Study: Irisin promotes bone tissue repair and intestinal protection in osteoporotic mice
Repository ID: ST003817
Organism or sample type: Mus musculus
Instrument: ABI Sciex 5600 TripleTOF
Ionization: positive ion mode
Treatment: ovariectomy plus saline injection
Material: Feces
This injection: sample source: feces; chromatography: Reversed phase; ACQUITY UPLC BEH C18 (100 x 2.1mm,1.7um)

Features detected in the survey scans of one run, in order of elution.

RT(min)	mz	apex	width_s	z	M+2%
5.87	429.337	1.0e6	15	-	-
5.87	227.201	9.9e5	8	-	-
5.88	195.102	6.2e6	8	1	-
5.88	167.070	1.2e6	10	-	-
5.89	416.325	4.4e6	6	1	-
5.89	433.332	1.9e6	7	1	-
5.89	125.986	1.3e6	21	-	-
5.91	452.277	2.9e6	6	-	-
5.92	468.309	6.9e6	8	1	-
5.92	99.513	1.1e6	25	-	-
5.93	167.013	2.0e6	24	-	-
5.93	349.321	1.3e6	9	-	-
5.93	367.369	1.2e6	4	-	-
5.94	466.353	5.6e6	6	1	-
5.94	395.294	4.0e6	6	1	-
5.94	400.281	2.4e6	5	-	-
5.94	522.325	1.4e6	8	1	-
5.94	540.336	1.3e6	8	-	-
5.94	492.369	1.1e6	6	-	-
5.95	407.279	2.6e6	11	1	-
5.95	87.399	1.7e6	3	-	-
5.95	504.315	1.5e6	6	1	-
5.95	422.266	1.4e6	14	-	-
5.95	841.619	1.1e6	8	1	-
5.95	412.342	1.0e6	6	-	-
5.95	432.332	9.9e5	6	-	-
5.96	361.237	6.5e6	5	1	-
5.96	381.347	2.9e6	7	1	-
5.96	137.060	2.6e6	8	-	-
5.96	427.321	2.4e6	8	1	-
5.96	299.258	2.0e6	25	1	-
5.96	801.586	1.6e6	25	-	-
5.97	87.287	5.4e6	4	-	-
5.97	284.295	3.3e6	5	1	-
5.97	400.378	1.6e6	5	-	-
5.97	87.286	9.3e5	8	-	-
5.97	367.227	9.1e5	5	-	-
6.00	385.342	9.2e6	5	1	-
6.00	488.246	2.2e6	27	-	-
6.01	310.310	8.9e6	4	1	-
6.01	312.326	7.0e6	8	1	-
6.01	720.614	1.3e6	3	-	-
6.01	432.368	1.1e6	10	-	-
6.01	83.086	9.1e5	28	-	-
6.01	293.295	8.5e5	12	-	-
6.02	87.511	1.7e6	3	-	-
6.03	95.086	4.2e6	3	-	-
6.03	489.249	9.1e5	10	-	-
6.04	582.342	2.0e6	8	1	-
6.04	146.060	1.6e6	11	-	-
6.04	353.269	1.0e6	9	-	-
6.06	135.117	6.5e6	7	-	-
6.06	107.086	5.5e6	7	1	-
6.06	608.420	4.4e6	18	2	-
6.06	192.138	2.7e6	132	-	-
6.06	604.325	1.3e6	8	-	-
6.07	81.070	8.7e6	129	-	-
6.07	444.368	6.3e6	5	1	-
6.07	450.357	3.9e6	5	1	-
6.07	163.148	2.7e6	13	-	-
6.07	839.510	2.6e6	14	1	31
6.07	580.342	2.0e6	3	-	-
6.07	358.263	1.8e6	14	-	-
6.07	550.387	1.7e6	20	1	-
6.07	466.293	1.4e6	6	1	-
6.07	115.054	1.3e6	12	-	-
6.07	155.107	1.1e6	63	-	-
6.07	823.542	1.1e6	15	-	-
6.08	221.154	7.6e6	17	1	-
6.08	133.101	7.2e6	12	1	-
6.08	95.086	6.7e6	10	1	-
6.08	189.164	6.5e6	14	1	-
6.08	161.132	6.5e6	11	1	-
6.08	203.179	5.2e6	14	1	-
6.08	149.132	4.7e6	12	1	-
6.08	93.070	4.6e6	5	-	-
6.08	181.122	4.3e6	15	-	-
6.08	207.138	4.0e6	12	1	-
6.08	145.101	3.8e6	12	-	-
6.08	275.200	3.8e6	12	1	-
6.08	122.081	3.1e6	28	-	-
6.08	237.185	3.0e6	16	-	-
6.08	263.200	3.0e6	12	1	-
6.08	398.304	3.0e6	10	1	-
6.08	167.107	2.2e6	18	-	-
6.08	117.070	2.0e6	12	-	-
6.08	187.148	1.9e6	15	-	-
6.08	177.127	1.7e6	14	-	-
6.08	431.255	1.7e6	8	-	-
6.08	89.319	1.7e6	16	-	-
6.08	173.132	1.7e6	11	-	-
6.08	209.153	1.6e6	12	-	-
6.08	804.565	1.4e6	16	2	-
6.08	163.112	1.3e6	19	-	-
6.08	217.195	1.2e6	19	-	-
6.08	257.226	1.1e6	13	-	-
6.08	268.300	1.1e6	12	-	-
6.08	143.085	1.0e6	12	-	-
6.08	518.324	1.0e6	11	-	-
6.08	157.101	1.0e6	14	-	-
6.08	185.132	1.0e6	7	-	-
6.08	287.200	9.3e5	18	-	-
6.08	87.622	9.0e5	5	-	-
6.08	171.117	8.6e5	14	-	-
6.09	229.195	7.3e6	11	1	-
6.09	175.148	7.1e6	13	1	-
6.09	147.117	6.7e6	11	1	-
6.09	121.101	5.7e6	14	1	-
6.09	87.511	4.8e6	5	-	-
6.09	410.327	4.5e6	12	1	-
6.09	201.164	3.8e6	14	1	-
6.09	159.117	3.1e6	14	-	-
6.09	235.169	2.5e6	16	-	-
6.09	249.185	2.4e6	14	-	-
6.09	438.357	2.1e6	4	1	-
6.09	79.055	1.8e6	18	-	-
6.09	193.122	1.6e6	15	-	-
6.09	128.062	1.2e6	6	-	-
6.09	211.148	1.1e6	7	-	-
6.09	136.120	1.0e6	9	-	-
6.09	297.258	1.0e6	8	-	-
6.09	225.164	1.0e6	6	-	-
6.09	229.158	9.1e5	8	-	-
6.09	169.101	8.9e5	10	-	-
6.09	416.314	8.6e5	7	-	-
6.10	832.570	8.4e6	12	1	10
6.10	247.169	4.1e6	14	1	-
6.10	261.185	3.1e6	12	1	-
6.10	301.216	2.1e6	16	1	-
6.10	129.070	1.1e6	12	-	-
6.10	241.195	8.5e5	15	-	-
6.11	131.085	3.1e6	13	-	-
6.11	372.310	2.5e6	9	-	-
6.11	462.259	1.6e6	14	-	-
6.11	192.065	1.6e6	8	-	-
6.11	344.352	1.5e6	4	-	-
6.11	365.105	1.4e6	14	-	-
6.11	169.122	1.4e6	22	-	-
6.11	436.343	1.2e6	7	-	-
6.11	482.347	1.2e6	8	-	-
6.12	413.266	9.1e6	5	1	-
6.12	337.252	2.7e6	10	1	-
6.12	429.240	2.5e6	5	1	-
6.12	153.091	1.1e6	17	-	-
6.13	356.267	6.3e6	10	-	-
6.13	387.290	1.5e6	9	-	-
6.13	83.086	1.1e6	13	-	-
6.15	609.422	1.7e6	16	-	-
6.15	805.565	1.4e6	16	1	-
6.15	511.303	1.3e6	24	-	-
6.15	411.265	1.3e6	12	2	-
6.15	357.236	9.4e5	14	-	-
6.15	119.090	9.0e5	11	-	-
6.16	99.135	1.4e6	5	-	-
6.16	607.913	9.7e5	12	-	-
6.17	473.325	2.2e6	10	1	-
6.17	224.128	1.9e6	26	-	-
6.17	469.372	1.5e6	10	-	-
6.17	99.136	1.2e6	7	-	-
6.17	433.289	1.1e6	8	-	-
6.17	222.112	9.2e5	24	-	-
6.18	843.634	3.2e6	8	1	-
6.18	557.561	1.3e6	7	-	-
6.18	439.278	1.1e6	10	-	-
6.18	493.292	1.1e6	29	-	-
6.19	397.310	6.4e6	16	-	-
6.19	194.118	3.3e6	39	-	-
6.19	531.273	1.3e6	22	-	-
6.19	136.062	1.0e6	245	-	-
6.20	412.273	4.2e6	21	2	-
6.20	279.284	2.2e6	11	2	-
6.20	432.787	2.1e6	19	-	-
6.20	607.412	1.6e6	10	-	-
6.20	516.306	1.1e6	7	-	-
6.20	490.246	9.4e5	23	-	-
6.21	478.293	4.8e6	5	1	-
6.21	502.292	2.6e6	7	1	-
6.21	452.313	1.7e6	7	-	-
6.21	236.640	1.6e6	31	-	-
6.21	140.068	1.4e6	12	-	-
6.21	239.149	9.2e5	51	-	-
6.23	411.358	7.2e6	5	1	-
6.23	257.655	3.1e6	27	-	-
6.23	317.211	1.4e6	8	-	-
6.23	335.222	1.1e6	13	-	-
6.23	311.222	1.0e6	17	-	-
6.24	616.346	4.6e6	9	1	-
6.24	507.391	2.5e6	5	1	-
6.24	245.646	1.5e6	16	2	-
6.25	468.369	4.9e6	9	-	-
6.25	351.253	1.7e6	17	-	-
6.25	363.253	1.5e6	5	-	-
6.25	137.060	1.1e6	32	-	-
6.26	256.300	3.9e6	7	1	-
6.26	248.148	9.8e5	26	-	-
6.28	363.337	2.9e6	6	1	-
6.28	399.285	1.6e6	4	-	-
6.28	345.279	9.1e5	8	-	-
6.30	398.315	1.6e6	15	-	-
6.30	200.201	1.6e6	11	-	-
6.30	256.146	9.1e5	17	-	-
6.31	270.316	2.6e6	12	1	-
6.32	110.522	9.6e5	7	-	-
6.33	540.369	1.0e6	6	-	-
6.33	316.248	1.0e6	12	-	-
6.34	466.335	2.0e6	5	1	-
6.34	357.302	1.2e6	5	-	-
6.35	374.326	9.0e5	6	-	-
6.38	307.311	1.4e6	5	-	-
6.38	367.300	1.2e6	5	-	-
6.38	110.522	1.2e6	14	-	-
6.38	438.358	1.1e6	6	-	-
6.39	469.294	4.3e6	16	1	-
6.39	255.232	2.9e6	11	1	-
6.39	385.310	2.7e6	6	1	-
6.39	410.233	2.5e6	5	1	-
6.39	394.278	2.3e6	5	1	-
6.39	102.536	1.5e6	17	-	-
6.39	97.992	1.5e6	104	-	-
6.40	295.227	2.7e6	11	1	-
6.40	313.274	1.4e6	11	-	-
6.40	424.283	1.0e6	6	-	-
6.41	277.216	2.6e6	9	1	-
6.41	586.335	8.9e5	8	-	-
6.43	452.277	2.9e6	6	1	-
6.44	82.538	1.1e6	129	-	-
6.45	457.367	2.2e6	7	1	-
6.45	439.358	1.4e6	8	1	-
6.47	482.325	8.9e6	7	1	-
6.47	425.305	3.7e6	6	1	-
6.47	414.358	1.8e6	13	1	-
6.47	111.522	1.0e6	4	-	-
6.48	452.374	1.6e6	6	1	-
6.48	371.295	1.2e6	18	-	-
6.48	189.127	1.2e6	14	-	-
6.49	429.337	8.7e5	16	-	-
6.51	544.340	2.6e6	8	1	-
6.51	402.394	1.4e6	5	-	-
6.52	440.410	9.0e5	4	-	-
6.53	462.298	1.5e6	7	1	-
6.53	642.361	1.1e6	10	1	-
6.55	473.327	2.1e6	8	1	-
6.55	600.351	1.8e6	12	1	-
6.57	314.342	7.4e6	5	1	-
6.57	329.269	1.1e6	9	-	-
6.58	371.258	2.6e6	12	1	-
6.60	279.232	7.6e6	8	1	-
6.61	459.348	1.0e6	11	1	-
6.62	846.585	1.3e6	8	1	-
6.62	275.123	1.2e6	8	-	-
6.64	267.137	2.1e6	6	2	-
6.64	401.342	1.5e6	7	1	-
6.64	436.282	9.6e5	6	-	-
6.65	336.301	9.0e5	5	-	-
6.66	480.345	9.1e5	13	1	-
6.67	165.091	1.4e6	10	-	-
6.70	439.321	7.5e6	9	1	-
6.70	177.164	2.6e6	11	1	-
6.70	255.646	1.1e6	7	-	-
6.72	478.293	2.0e6	9	1	-
6.72	191.086	1.1e6	6	-	-
6.73	139.018	1.3e6	116	-	-
6.73	303.232	1.2e6	44	1	-
6.74	235.170	3.5e6	13	1	-
6.75	353.269	5.0e6	7	1	-
6.75	393.262	1.6e6	9	-	-
6.75	411.326	1.5e6	9	1	-
6.75	371.280	1.4e6	10	-	-
6.75	122.547	1.0e6	119	-	-
6.77	81.521	4.9e6	122	-	-
6.77	229.240	3.6e6	6	2	-
6.77	457.473	2.3e6	6	1	-
6.77	113.964	1.4e6	132	-	-
6.77	540.426	1.2e6	5	1	-
6.78	271.227	1.5e6	13	-	-
6.78	356.352	1.2e6	12	-	-
6.79	102.536	1.7e6	27	-	-
6.79	626.367	1.2e6	15	-	-
6.80	277.216	2.5e6	22	-	-
6.80	389.269	1.6e6	15	-	-
6.80	309.683	1.5e6	13	-	-
6.81	299.258	8.7e6	6	1	-
6.81	263.237	4.4e6	14	1	-
6.81	110.522	1.3e6	18	-	-
6.83	451.315	1.5e6	6	2	-
6.83	111.117	1.0e6	189	-	-
6.83	193.159	8.7e5	37	-	-
6.84	443.352	4.8e6	11	1	-
6.84	154.990	3.4e6	134	-	-
6.84	433.332	2.4e6	8	1	-
6.84	427.358	2.3e6	18	-	-
6.84	375.253	1.3e6	6	-	-
6.84	409.347	1.0e6	13	1	-
6.85	840.567	1.8e6	6	1	-
6.85	431.779	1.0e6	4	2	-
6.85	429.301	9.4e5	6	2	-
6.86	796.541	4.0e6	6	1	15
6.86	284.331	3.4e6	8	1	-
6.86	258.243	3.0e6	13	1	-
6.86	366.722	2.6e6	6	2	-
6.86	466.329	1.1e6	8	-	-
6.86	211.209	8.7e5	15	3	-
6.87	89.507	3.3e6	175	-	-
6.87	801.497	1.3e6	6	1	-
6.87	387.289	1.2e6	7	-	-
6.88	369.279	1.5e6	6	1	-
6.90	752.515	8.8e6	6	1	14
6.90	295.227	4.0e6	20	1	-
6.90	757.470	2.1e6	7	1	-
6.90	735.489	1.7e6	6	1	-
6.91	713.444	3.7e6	6	1	-
6.91	691.463	3.2e6	8	1	-
6.91	365.209	8.8e5	7	-	-
6.92	729.419	1.3e6	8	1	-
6.92	110.522	1.3e6	8	-	-
6.93	413.374	1.7e6	6	1	-
6.93	249.185	1.6e6	19	-	-
6.93	343.196	1.4e6	7	2	-
6.93	216.063	1.4e6	7	-	-
6.94	669.419	5.2e6	6	1	9
6.94	647.437	4.6e6	7	1	12
6.94	383.331	1.8e6	19	1	-
6.94	685.393	1.8e6	9	1	-
6.95	603.411	6.8e6	7	1	7
6.95	99.532	3.0e6	109	-	-
6.95	641.366	2.4e6	10	1	-
6.95	94.046	1.9e6	132	-	-
6.95	370.404	1.1e6	5	-	-
6.97	625.392	7.3e6	8	1	8
6.97	321.182	1.6e6	6	2	-
6.97	347.342	1.1e6	6	-	-
6.97	648.468	8.9e5	6	-	-
6.97	504.345	8.7e5	8	-	-
6.98	299.169	2.0e6	6	2	-
6.99	330.264	8.6e6	7	1	-
6.99	597.340	2.8e6	8	1	-
6.99	604.442	1.4e6	6	1	-
6.99	277.180	8.7e5	8	-	-
7.00	359.295	4.5e6	6	1	-
7.00	553.314	2.3e6	9	1	-
7.00	560.416	2.0e6	7	1	-
7.00	293.300	1.4e6	12	2	-
7.00	259.139	9.5e5	8	-	-
7.01	277.156	1.7e6	6	-	-
7.02	111.039	5.5e6	110	-	-
7.02	454.389	2.3e6	6	1	-
7.02	425.342	2.0e6	27	1	-
7.02	255.143	1.2e6	6	2	-
7.03	427.306	8.4e6	6	1	-
7.03	383.279	6.3e6	8	1	-
7.03	405.261	5.8e6	10	1	-
7.03	286.238	3.9e6	6	1	-
7.03	121.065	3.4e6	32	-	-
7.03	356.280	2.5e6	9	-	-
7.03	516.390	1.9e6	8	1	-
7.03	509.288	1.7e6	7	1	-
7.03	361.235	1.3e6	10	-	-
7.03	233.130	9.2e5	4	-	-
7.05	227.128	2.3e6	10	-	-
7.05	472.363	2.2e6	10	1	-
7.05	399.326	2.1e6	15	-	-
7.05	271.154	1.2e6	6	-	-
7.05	465.261	9.3e5	11	-	-
7.06	440.314	2.6e6	7	1	-
7.06	546.355	2.0e6	9	1	-
7.06	102.536	1.8e6	15	-	-
7.06	428.338	1.0e6	10	-	-
7.09	419.243	3.1e6	6	1	-
7.09	110.522	1.3e6	8	-	-
7.11	298.347	4.4e6	7	1	-
7.17	297.147	1.4e6	13	-	-
7.19	267.647	5.1e6	11	2	-
7.19	288.160	3.9e6	10	2	-
7.19	296.147	3.6e6	11	2	-
7.19	184.073	1.3e6	18	-	-
7.19	519.326	1.2e6	12	-	-
7.19	991.673	1.2e6	6	1	-
7.19	515.314	9.9e5	7	2	-
7.21	276.652	8.6e5	8	-	-
7.22	518.322	4.2e6	13	-	-
7.22	110.522	1.1e6	3	-	-
7.23	423.326	1.8e6	7	1	-
7.23	442.340	1.7e6	7	-	-
7.27	468.309	3.7e6	9	1	-
7.27	361.222	2.9e6	13	1	-
7.28	397.310	7.2e6	6	1	-
7.28	383.204	1.7e6	13	1	-
7.28	411.363	1.1e6	22	1	-
7.28	251.634	8.7e5	8	-	-
7.30	149.023	6.9e6	37	1	-
7.30	452.283	1.8e6	6	1	-
7.30	162.022	1.2e6	6	-	-
7.30	221.243	8.5e5	13	-	-
7.31	279.159	6.1e6	36	1	-
7.31	214.217	1.6e6	8	-	-
7.31	205.086	1.2e6	28	-	-
7.33	401.269	1.1e6	9	1	-
7.34	110.522	1.1e6	6	-	-
7.34	326.197	9.9e5	7	-	-
7.36	102.536	1.6e6	20	-	-
